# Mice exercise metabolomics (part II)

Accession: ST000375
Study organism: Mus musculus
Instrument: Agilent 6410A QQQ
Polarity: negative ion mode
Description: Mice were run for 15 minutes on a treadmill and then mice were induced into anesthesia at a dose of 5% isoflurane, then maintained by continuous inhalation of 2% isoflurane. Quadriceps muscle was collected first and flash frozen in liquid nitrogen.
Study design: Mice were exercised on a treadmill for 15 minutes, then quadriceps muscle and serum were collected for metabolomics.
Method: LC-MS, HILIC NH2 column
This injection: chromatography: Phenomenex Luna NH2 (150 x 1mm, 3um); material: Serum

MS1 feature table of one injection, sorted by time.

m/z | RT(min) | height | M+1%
195.036 | 9.39 | 7.8e2 | -
258.921 | 9.40 | 1.4e3 | -
134.897 | 9.42 | 1.4e3 | -
174.957 | 9.42 | 9.6e2 | -
142.022 | 9.42 | 7.3e2 | -
129.057 | 9.42 | 7.0e2 | -
162.839 | 9.44 | 7.3e2 | -
177.040 | 9.45 | 1.5e3 | -
265.036 | 9.45 | 9.2e2 | -
276.050 | 9.45 | 8.8e2 | -
98.954 | 9.45 | 7.0e2 | -
644.960 | 9.47 | 8.4e2 | -
347.097 | 9.47 | 7.5e2 | -
224.168 | 9.47 | 7.3e2 | -
271.093 | 9.49 | 1.4e3 | -
330.982 | 9.49 | 9.4e2 | -
192.073 | 9.49 | 8.7e2 | -
129.095 | 9.52 | 1.2e3 | -
211.067 | 9.52 | 1.1e3 | -
265.150 | 9.52 | 8.1e2 | -
444.976 | 9.52 | 7.7e2 | -
194.941 | 9.54 | 9.4e2 | -
156.954 | 9.54 | 9.1e2 | -
344.982 | 9.54 | 7.4e2 | -
275.109 | 9.54 | 7.2e2 | -
198.965 | 9.54 | 7.2e2 | -
233.048 | 9.57 | 1.1e3 | -
241.217 | 9.57 | 1.0e3 | -
194.988 | 9.57 | 8.2e2 | -
235.181 | 9.57 | 7.0e2 | -
219.848 | 9.59 | 7.7e2 | -
210.937 | 9.62 | 1.3e3 | -
330.977 | 9.62 | 1.2e3 | -
339.039 | 9.62 | 9.5e2 | -
330.086 | 9.64 | 1.0e3 | -
325.019 | 9.64 | 9.8e2 | -
174.954 | 9.64 | 7.6e2 | -
271.089 | 9.65 | 1.5e3 | -
316.068 | 9.65 | 8.9e2 | -
168.841 | 9.65 | 7.3e2 | -
